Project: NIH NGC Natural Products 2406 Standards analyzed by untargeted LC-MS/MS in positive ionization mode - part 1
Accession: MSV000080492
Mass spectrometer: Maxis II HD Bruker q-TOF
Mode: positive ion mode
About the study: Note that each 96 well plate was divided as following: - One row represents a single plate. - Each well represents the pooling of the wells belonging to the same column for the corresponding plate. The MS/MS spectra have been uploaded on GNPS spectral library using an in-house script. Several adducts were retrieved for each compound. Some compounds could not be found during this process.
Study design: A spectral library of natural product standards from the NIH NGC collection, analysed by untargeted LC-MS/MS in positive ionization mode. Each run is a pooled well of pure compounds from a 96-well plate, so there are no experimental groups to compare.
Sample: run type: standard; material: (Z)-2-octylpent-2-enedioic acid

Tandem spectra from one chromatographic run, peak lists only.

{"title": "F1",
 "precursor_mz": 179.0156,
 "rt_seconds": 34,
 "msms": [[97.006, 3], [98.999, 3], [101.003, 100], [110.010, 6], [115.004, 9], [119.997, 7], [140.011, 7], [142.978, 11], [143.982, 10], [144.044, 5], [144.996, 5], [156.032, 4], [159.005, 8], [159.988, 5], [160.013, 5]]}

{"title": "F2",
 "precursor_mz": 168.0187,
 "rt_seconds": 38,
 "msms": [[88.008, 12], [91.987, 9], [100.002, 77], [100.990, 57], [101.005, 45], [101.997, 100], [102.933, 21], [102.988, 18], [103.018, 14], [104.968, 12], [108.015, 81], [109.009, 38], [110.005, 25], [111.002, 73], [122.974, 9], [124.829, 7], [129.013, 29], [131.007, 10], [137.006, 5], [138.017, 52], [139.019, 15], [139.989, 12], [152.002, 12]]}

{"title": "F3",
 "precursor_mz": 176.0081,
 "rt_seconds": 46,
 "msms": [[76.998, 5], [79.020, 4], [86.002, 33], [86.993, 13], [87.013, 3], [87.995, 3], [95.008, 100], [95.997, 8], [103.992, 3], [104.013, 67], [116.005, 26], [125.009, 12], [146.008, 9]]}

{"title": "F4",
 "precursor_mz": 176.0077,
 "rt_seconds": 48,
 "msms": [[76.996, 16], [77.989, 9], [78.011, 4], [86.003, 42], [86.067, 5], [86.992, 22], [88.000, 6], [94.927, 5], [95.008, 100], [95.103, 9], [95.997, 6], [96.998, 5], [102.952, 5], [104.014, 62], [105.011, 7], [107.001, 11], [109.023, 5], [109.985, 9], [113.022, 7], [116.005, 35], [125.007, 35], [137.001, 13], [137.177, 7], [138.985, 8]]}

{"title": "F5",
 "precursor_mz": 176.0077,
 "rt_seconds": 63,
 "msms": [[76.999, 6], [77.987, 3], [86.003, 23], [87.001, 4], [95.008, 100], [95.996, 8], [96.009, 6], [104.012, 41], [107.000, 6], [116.004, 21], [116.118, 3], [117.996, 5], [118.990, 5], [125.011, 11], [146.012, 3]]}

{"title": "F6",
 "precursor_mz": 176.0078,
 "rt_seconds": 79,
 "msms": [[76.999, 5], [86.003, 23], [86.993, 9], [95.009, 100], [95.997, 9], [104.014, 58], [107.000, 3], [116.004, 28], [125.011, 10], [137.006, 4], [146.006, 6]]}

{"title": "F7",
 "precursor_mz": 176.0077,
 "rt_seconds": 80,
 "msms": [[74.065, 6], [76.997, 10], [86.003, 18], [86.988, 7], [94.969, 6], [95.009, 100], [95.983, 7], [96.001, 7], [96.016, 6], [104.013, 76], [107.002, 5], [108.008, 6], [108.992, 5], [116.005, 31], [117.998, 9], [118.948, 3], [119.998, 4], [125.010, 13], [129.014, 5], [134.016, 4], [137.005, 10], [147.002, 5], [152.993, 3]]}

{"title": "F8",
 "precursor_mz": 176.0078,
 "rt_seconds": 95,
 "msms": [[77.988, 7], [86.003, 23], [86.993, 10], [87.999, 4], [94.984, 4], [95.009, 100], [95.999, 12], [104.013, 61], [106.998, 4], [113.019, 6], [116.005, 29], [125.009, 13], [146.006, 13]]}

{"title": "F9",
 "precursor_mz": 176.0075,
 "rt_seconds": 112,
 "msms": [[77.992, 4], [85.982, 5], [86.004, 27], [86.992, 8], [95.009, 100], [96.000, 5], [99.004, 4], [104.013, 56], [105.013, 4], [107.001, 4], [116.005, 34], [125.009, 24], [146.010, 10]]}

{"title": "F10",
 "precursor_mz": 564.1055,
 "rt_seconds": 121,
 "msms": [[134.975, 6], [167.038, 14], [185.048, 16], [193.015, 5], [203.055, 9], [212.024, 5], [222.010, 5], [229.019, 5], [230.032, 7], [258.079, 8], [260.097, 16], [268.063, 7], [276.086, 5], [286.073, 15], [289.024, 5], [304.085, 12], [312.056, 7], [322.098, 21], [330.065, 26], [348.074, 40], [349.075, 6], [366.079, 9], [408.085, 23], [426.092, 100], [427.097, 14], [444.101, 20], [486.092, 22], [487.098, 6]]}

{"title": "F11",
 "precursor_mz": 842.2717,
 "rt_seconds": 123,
 "msms": [[96.080, 19], [113.107, 8], [114.090, 13], [121.028, 11], [233.127, 64], [234.131, 8], [301.033, 4], [551.166, 100], [552.169, 24], [553.169, 3]]}

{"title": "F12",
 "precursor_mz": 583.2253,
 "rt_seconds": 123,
 "msms": [[95.049, 5], [118.067, 5], [120.044, 7], [130.060, 7], [138.055, 24], [148.039, 100], [149.040, 6], [150.051, 11], [160.116, 8], [162.051, 8], [170.096, 16], [174.056, 12], [184.113, 5], [188.067, 8], [190.049, 30], [192.066, 12], [204.065, 7], [204.100, 31], [206.044, 29], [214.083, 25], [230.114, 5], [232.096, 90], [233.098, 9], [234.118, 5], [250.108, 24], [274.107, 63], [275.107, 8], [292.117, 20]]}

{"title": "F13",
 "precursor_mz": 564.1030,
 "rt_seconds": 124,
 "msms": [[116.985, 6], [134.986, 5], [167.036, 6], [185.045, 7], [203.057, 17], [212.024, 8], [229.036, 9], [230.027, 6], [236.062, 7], [260.095, 15], [286.077, 14], [304.084, 13], [322.093, 14], [323.099, 5], [324.077, 5], [330.065, 24], [331.071, 7], [348.071, 36], [364.086, 6], [366.088, 17], [390.073, 7], [400.107, 7], [408.082, 30], [426.090, 100], [427.087, 11], [444.100, 10], [486.092, 10], [487.093, 5]]}

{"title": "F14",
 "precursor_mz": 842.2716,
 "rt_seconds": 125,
 "msms": [[70.064, 3], [96.080, 24], [113.107, 13], [114.090, 19], [121.027, 23], [233.128, 87], [234.131, 8], [301.033, 4], [431.140, 4], [551.166, 100], [552.169, 26]]}

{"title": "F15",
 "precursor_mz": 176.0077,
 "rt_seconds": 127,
 "msms": [[76.999, 6], [77.987, 4], [86.003, 29], [86.120, 3], [86.992, 14], [88.002, 6], [95.009, 100], [96.006, 6], [104.014, 27], [116.005, 25], [116.998, 6], [125.010, 25], [146.008, 9]]}

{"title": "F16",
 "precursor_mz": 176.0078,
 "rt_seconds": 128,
 "msms": [[76.999, 4], [86.003, 26], [95.008, 100], [95.999, 8], [104.014, 33], [107.004, 12], [108.006, 4], [116.004, 8], [125.011, 14], [146.004, 5]]}

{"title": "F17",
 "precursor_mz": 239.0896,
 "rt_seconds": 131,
 "msms": [[83.006, 3], [91.056, 7], [93.072, 22], [105.044, 11], [121.060, 4], [127.984, 9], [137.095, 7], [138.067, 8], [152.054, 4], [166.061, 4], [181.085, 100], [181.793, 4], [182.091, 3], [239.089, 27]]}

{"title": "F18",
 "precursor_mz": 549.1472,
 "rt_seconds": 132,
 "msms": [[96.081, 54], [111.041, 4], [113.108, 8], [114.090, 36], [115.093, 4], [121.028, 99], [122.031, 4], [138.063, 3], [165.090, 4], [189.055, 4], [216.093, 6], [233.130, 100], [249.040, 5], [258.099, 4], [266.056, 5], [283.017, 3], [299.017, 12], [315.322, 4], [361.072, 3], [393.984, 3], [409.859, 4], [411.106, 6], [412.103, 7], [429.088, 3], [429.127, 6], [489.128, 4], [492.467, 3], [549.148, 65]]}

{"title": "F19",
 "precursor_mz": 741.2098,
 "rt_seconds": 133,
 "msms": [[73.030, 6], [84.081, 8], [110.055, 4], [121.029, 26], [128.070, 9], [133.049, 51], [134.034, 4], [142.086, 6], [154.084, 26], [171.116, 5], [172.098, 11], [185.126, 5], [198.195, 4], [232.179, 4], [245.130, 11], [260.109, 15], [261.121, 4], [286.130, 21], [291.138, 8], [301.034, 10], [303.155, 12], [304.134, 5], [385.749, 4], [423.176, 95], [424.176, 6], [563.175, 7], [603.203, 5], [741.215, 100]]}

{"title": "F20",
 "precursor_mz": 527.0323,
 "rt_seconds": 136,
 "msms": [[88.045, 10], [110.062, 10], [151.045, 12], [164.080, 10], [180.094, 9], [203.010, 9], [220.975, 22], [238.984, 48], [239.249, 15], [256.994, 53], [262.979, 13], [275.090, 9], [280.992, 14], [281.986, 9], [294.109, 10], [298.985, 25], [317.001, 22], [320.958, 12], [328.996, 18], [345.033, 19], [374.997, 23], [389.018, 42], [390.022, 10], [396.182, 11], [407.029, 100], [449.025, 37], [450.021, 23], [467.032, 32]]}

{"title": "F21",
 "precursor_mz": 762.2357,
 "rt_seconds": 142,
 "msms": [[95.049, 8], [137.057, 8], [161.059, 6], [163.078, 3], [164.070, 67], [165.073, 5], [190.088, 12], [208.097, 100], [209.099, 10], [262.104, 7], [430.144, 6], [430.186, 85], [431.189, 18]]}

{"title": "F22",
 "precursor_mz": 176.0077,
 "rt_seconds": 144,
 "msms": [[77.000, 6], [77.989, 8], [78.994, 7], [86.004, 21], [86.992, 9], [95.009, 100], [95.997, 16], [97.003, 3], [104.014, 68], [106.999, 8], [116.005, 16], [125.011, 12], [146.005, 6]]}

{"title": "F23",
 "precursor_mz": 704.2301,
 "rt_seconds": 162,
 "msms": [[283.057, 19], [284.067, 6], [309.076, 24], [311.095, 3], [337.108, 7], [352.116, 22], [353.116, 3], [354.133, 8], [398.122, 100], [399.129, 13]]}

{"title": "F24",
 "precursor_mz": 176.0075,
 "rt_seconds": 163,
 "msms": [[86.003, 7], [86.993, 4], [95.008, 100], [96.003, 10], [104.014, 42], [109.987, 4], [116.005, 24], [125.010, 10], [146.006, 17]]}

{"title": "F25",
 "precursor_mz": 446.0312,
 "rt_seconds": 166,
 "msms": [[79.021, 11], [131.050, 13], [155.069, 30], [168.094, 16], [170.057, 12], [176.071, 16], [178.061, 13], [183.066, 55], [184.074, 34], [190.001, 12], [198.004, 18], [213.031, 100], [214.031, 17], [215.027, 19], [217.019, 11], [217.844, 14], [223.018, 13], [241.024, 88], [253.031, 20], [256.017, 15], [259.035, 23], [296.981, 13], [314.992, 22], [332.993, 24], [338.834, 11], [351.015, 96], [353.014, 23], [368.145, 14]]}

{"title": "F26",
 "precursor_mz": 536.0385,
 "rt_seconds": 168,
 "msms": [[121.103, 16], [137.059, 13], [178.067, 23], [179.044, 11], [185.044, 19], [185.119, 11], [198.005, 17], [200.005, 21], [213.031, 100], [215.029, 37], [217.023, 13], [241.024, 92], [243.021, 40], [244.034, 10], [247.003, 12], [248.011, 11], [254.050, 12], [259.036, 78], [260.043, 30], [261.033, 55], [271.050, 16], [289.011, 10], [314.995, 18], [333.001, 22], [351.017, 64], [352.024, 12], [407.019, 17], [518.287, 13]]}

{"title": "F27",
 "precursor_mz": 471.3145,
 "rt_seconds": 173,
 "msms": [[84.949, 4], [86.059, 5], [86.096, 100], [114.055, 5], [123.056, 6], [131.051, 9], [132.095, 10], [199.198, 14], [227.078, 6], [227.140, 52], [227.176, 8], [228.143, 6], [233.038, 6], [243.068, 7], [245.183, 27], [251.153, 10], [259.042, 9], [296.141, 6], [302.977, 9], [312.233, 12], [329.058, 5], [333.072, 4], [340.219, 16], [358.268, 16], [390.978, 5], [392.970, 15], [396.118, 6], [407.082, 5]]}

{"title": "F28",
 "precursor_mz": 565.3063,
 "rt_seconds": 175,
 "msms": [[97.099, 1], [165.933, 1], [171.124, 1], [221.117, 2], [221.846, 1], [225.109, 7], [231.212, 1], [232.135, 1], [236.096, 1], [239.127, 3], [246.147, 5], [250.288, 1], [275.131, 1], [278.144, 1], [291.173, 1], [292.151, 10], [293.153, 2], [348.139, 1], [349.180, 2], [351.026, 1], [363.187, 26], [364.193, 4], [485.154, 1], [494.276, 11], [495.289, 1], [496.285, 1], [547.277, 1], [565.310, 100]]}

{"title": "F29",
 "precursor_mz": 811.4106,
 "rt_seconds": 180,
 "msms": [[241.073, 6], [259.084, 36], [260.088, 3], [277.095, 53], [278.099, 5], [425.187, 100], [426.189, 18], [443.196, 29], [444.199, 5], [811.417, 25]]}

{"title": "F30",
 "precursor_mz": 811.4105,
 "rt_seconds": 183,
 "msms": [[241.074, 6], [259.085, 36], [277.095, 58], [278.100, 5], [425.187, 100], [426.187, 13], [443.195, 29], [444.202, 4], [811.419, 21]]}

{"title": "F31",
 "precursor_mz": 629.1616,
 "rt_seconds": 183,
 "msms": [[271.059, 46], [272.060, 6], [297.078, 8], [315.086, 100], [316.088, 13]]}

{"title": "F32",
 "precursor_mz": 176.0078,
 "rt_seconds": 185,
 "msms": [[77.000, 10], [85.975, 5], [86.003, 27], [86.991, 10], [95.009, 100], [95.133, 4], [96.002, 21], [104.013, 43], [105.000, 3], [116.005, 36], [125.011, 11], [129.009, 4], [134.017, 4]]}

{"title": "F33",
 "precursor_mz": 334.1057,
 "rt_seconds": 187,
 "msms": [[95.008, 7], [117.021, 7], [118.063, 5], [129.073, 11], [152.963, 7], [160.038, 9], [164.813, 6], [201.049, 9], [206.039, 5], [207.124, 5], [246.069, 48], [247.092, 8], [258.046, 6], [259.074, 9], [261.086, 10], [273.054, 6], [274.062, 29], [287.078, 5], [288.081, 5], [289.085, 11], [290.085, 5], [291.095, 6], [302.065, 5], [317.079, 100], [318.059, 5], [318.095, 5], [328.199, 7], [334.106, 28]]}

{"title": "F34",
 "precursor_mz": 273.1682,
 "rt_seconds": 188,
 "msms": [[79.020, 67], [81.070, 14], [83.048, 14], [93.069, 10], [95.011, 22], [97.037, 13], [104.017, 14], [107.084, 26], [111.040, 11], [125.059, 17], [140.008, 13], [145.022, 26], [149.015, 13], [149.097, 26], [152.988, 14], [160.049, 19], [163.027, 49], [171.032, 15], [175.031, 13], [177.040, 10], [181.039, 19], [193.052, 14], [204.075, 24], [223.059, 12], [235.044, 11], [241.073, 19], [259.085, 100], [260.085, 12]]}

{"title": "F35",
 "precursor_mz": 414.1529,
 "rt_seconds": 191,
 "msms": [[83.047, 8], [84.016, 5], [93.070, 8], [99.081, 4], [107.086, 10], [113.062, 5], [116.061, 6], [119.086, 8], [127.074, 8], [141.070, 8], [146.073, 15], [147.084, 8], [155.068, 18], [160.085, 5], [165.071, 6], [166.077, 4], [169.048, 12], [170.059, 9], [179.073, 5], [183.064, 7], [184.071, 27], [217.103, 7], [247.113, 5], [265.104, 5], [275.986, 5], [280.133, 7], [334.121, 7], [414.155, 100]]}

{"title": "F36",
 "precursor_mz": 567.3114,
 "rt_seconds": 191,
 "msms": [[105.068, 12], [127.040, 14], [131.087, 15], [133.098, 10], [134.062, 8], [134.977, 10], [155.062, 13], [176.071, 10], [178.123, 7], [179.107, 12], [183.188, 11], [184.165, 36], [199.109, 11], [207.081, 9], [217.122, 15], [282.152, 11], [287.163, 8], [295.151, 100], [296.162, 12], [323.056, 13], [350.310, 30], [353.128, 11], [366.346, 12], [385.304, 8], [394.166, 8], [394.207, 11], [405.107, 12], [431.081, 11]]}

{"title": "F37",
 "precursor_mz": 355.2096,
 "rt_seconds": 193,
 "msms": [[79.054, 31], [81.068, 90], [83.084, 12], [93.074, 30], [105.067, 10], [107.085, 100], [107.111, 12], [108.085, 8], [109.075, 15], [111.084, 21], [121.064, 15], [121.870, 9], [125.098, 54], [130.077, 13], [135.117, 21], [137.096, 20], [137.133, 9], [139.113, 11], [143.071, 12], [150.943, 14], [163.115, 26], [181.120, 50], [182.125, 10], [199.137, 31], [218.153, 11], [256.058, 9], [321.153, 13], [337.076, 9]]}

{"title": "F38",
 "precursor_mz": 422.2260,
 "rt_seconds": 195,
 "msms": [[109.100, 1], [124.042, 1], [137.014, 2], [163.037, 2], [174.038, 2], [175.036, 4], [208.114, 4], [223.096, 1], [224.793, 2], [237.112, 17], [238.114, 33], [239.113, 2], [255.175, 3], [262.158, 2], [263.073, 2], [268.068, 1], [289.111, 2], [289.145, 14], [290.159, 3], [291.084, 1], [292.157, 1], [307.159, 4], [347.172, 2], [348.192, 2], [362.145, 2], [404.203, 2], [422.222, 100]]}

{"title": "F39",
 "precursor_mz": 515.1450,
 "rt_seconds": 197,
 "msms": [[134.978, 69], [152.988, 76], [171.000, 54], [212.995, 27], [231.006, 8], [257.163, 5], [271.125, 7], [273.139, 14], [291.145, 7], [292.150, 5], [309.164, 5], [315.130, 12], [317.132, 9], [333.104, 6], [333.142, 15], [335.139, 21], [351.151, 27], [359.115, 9], [377.134, 53], [377.278, 5], [378.131, 11], [393.141, 11], [395.096, 8], [395.142, 100], [396.145, 13], [397.147, 8], [437.138, 36], [455.147, 7]]}

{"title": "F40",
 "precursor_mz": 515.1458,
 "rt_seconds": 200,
 "msms": [[71.050, 4], [93.070, 6], [121.102, 5], [134.978, 100], [145.100, 3], [152.989, 74], [160.032, 3], [170.999, 48], [212.993, 50], [231.002, 25], [237.122, 5], [255.129, 14], [273.134, 10], [289.137, 9], [291.146, 10], [333.146, 18], [334.132, 4], [335.139, 9], [351.156, 9], [359.122, 5], [377.092, 5], [377.132, 30], [378.133, 6], [393.142, 4], [395.141, 60], [396.147, 9], [437.135, 8], [455.142, 12]]}

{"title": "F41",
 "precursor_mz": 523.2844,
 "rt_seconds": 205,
 "msms": [[207.100, 1], [225.110, 31], [226.113, 4], [295.189, 1], [339.178, 33], [340.185, 6], [409.224, 16], [410.225, 4], [523.289, 100]]}

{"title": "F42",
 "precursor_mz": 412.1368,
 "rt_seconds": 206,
 "msms": [[83.013, 12], [105.049, 3], [128.061, 4], [136.041, 4], [138.069, 6], [143.081, 5], [144.085, 7], [151.038, 4], [154.060, 5], [155.073, 8], [165.056, 4], [167.069, 3], [168.075, 4], [173.092, 4], [183.064, 8], [192.099, 3], [197.120, 5], [202.076, 3], [217.100, 4], [224.069, 6], [228.066, 6], [229.072, 4], [262.085, 4], [280.101, 4], [296.097, 3], [366.149, 3], [381.121, 11], [412.138, 100]]}

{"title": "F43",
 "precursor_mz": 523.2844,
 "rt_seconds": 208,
 "msms": [[109.076, 3], [136.076, 2], [155.070, 2], [173.132, 2], [183.110, 4], [225.110, 37], [226.115, 7], [240.108, 2], [245.100, 3], [252.171, 2], [261.106, 3], [275.211, 2], [289.144, 3], [296.187, 2], [339.175, 36], [340.155, 3], [340.185, 9], [353.196, 3], [368.197, 2], [374.261, 3], [409.218, 23], [409.738, 3], [410.226, 5], [411.089, 2], [488.452, 3], [506.320, 1], [523.289, 100]]}

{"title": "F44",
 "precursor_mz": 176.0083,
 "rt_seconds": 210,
 "msms": [[77.001, 6], [86.005, 28], [86.073, 6], [95.010, 100], [95.099, 5], [95.994, 9], [100.981, 6], [104.012, 70], [107.001, 11], [107.137, 5], [116.005, 56], [118.003, 5], [125.013, 33], [137.001, 3], [146.008, 14]]}

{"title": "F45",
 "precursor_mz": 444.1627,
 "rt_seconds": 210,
 "msms": [[121.062, 2], [136.038, 2], [139.038, 4], [139.074, 2], [142.079, 2], [150.020, 2], [156.094, 2], [157.062, 3], [158.070, 2], [167.069, 2], [168.090, 2], [172.086, 3], [181.085, 10], [183.061, 7], [187.067, 2], [197.080, 10], [216.063, 4], [217.066, 2], [218.043, 2], [218.078, 3], [234.078, 2], [244.091, 2], [277.110, 2], [322.104, 2], [353.135, 2], [354.133, 7], [430.158, 2], [444.166, 100]]}

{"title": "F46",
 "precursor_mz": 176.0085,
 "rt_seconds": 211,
 "msms": [[76.998, 9], [77.988, 9], [78.988, 4], [86.002, 44], [86.993, 16], [87.997, 3], [95.009, 100], [95.059, 3], [96.006, 8], [97.005, 10], [102.951, 4], [103.992, 4], [104.014, 72], [105.003, 4], [107.993, 4], [108.941, 4], [116.005, 38], [118.992, 6], [125.010, 19], [146.012, 4]]}

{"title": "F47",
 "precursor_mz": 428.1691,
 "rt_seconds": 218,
 "msms": [[83.013, 10], [95.048, 18], [96.056, 11], [109.070, 15], [130.076, 11], [139.039, 11], [141.050, 9], [141.888, 8], [142.077, 16], [151.043, 13], [153.067, 12], [156.037, 9], [165.086, 9], [167.087, 9], [169.104, 13], [175.073, 9], [180.098, 15], [183.065, 48], [184.064, 8], [192.094, 11], [205.094, 20], [214.119, 9], [290.117, 11], [291.121, 12], [294.112, 11], [309.121, 15], [401.769, 11], [428.168, 100]]}

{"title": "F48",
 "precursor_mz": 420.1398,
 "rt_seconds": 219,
 "msms": [[184.072, 5], [328.183, 5], [341.265, 3], [420.140, 100]]}

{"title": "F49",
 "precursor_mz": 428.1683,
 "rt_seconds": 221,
 "msms": [[95.048, 4], [128.057, 3], [137.061, 3], [138.063, 3], [139.039, 8], [141.070, 5], [142.076, 5], [146.072, 3], [153.070, 3], [154.074, 5], [155.072, 16], [167.070, 4], [168.079, 4], [169.061, 3], [174.064, 8], [178.077, 3], [179.074, 4], [181.079, 3], [182.065, 4], [183.064, 35], [184.074, 9], [185.087, 4], [228.071, 3], [230.081, 5], [231.084, 5], [308.131, 4], [336.120, 3], [428.172, 100]]}

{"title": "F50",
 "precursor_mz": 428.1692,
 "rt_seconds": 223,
 "msms": [[83.012, 10], [91.054, 4], [95.047, 4], [112.049, 7], [123.042, 6], [123.079, 4], [125.095, 4], [128.058, 3], [137.059, 6], [139.040, 3], [139.074, 11], [141.055, 5], [143.079, 5], [153.048, 4], [154.074, 7], [155.067, 19], [156.092, 4], [168.080, 6], [175.071, 3], [179.074, 4], [180.088, 3], [183.065, 45], [184.067, 7], [197.111, 5], [203.087, 3], [210.086, 3], [320.131, 3], [428.169, 100]]}

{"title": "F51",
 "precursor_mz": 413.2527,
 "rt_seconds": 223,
 "msms": [[83.013, 50], [83.048, 10], [84.017, 8], [95.084, 14], [108.084, 7], [109.066, 10], [111.081, 10], [119.086, 7], [120.060, 11], [123.077, 14], [125.055, 7], [133.061, 9], [137.043, 10], [139.065, 9], [140.081, 10], [143.068, 6], [159.103, 6], [170.068, 9], [170.098, 7], [175.112, 7], [179.104, 35], [183.063, 9], [197.116, 100], [235.206, 6], [272.125, 7], [275.099, 6], [281.138, 8], [303.227, 10]]}
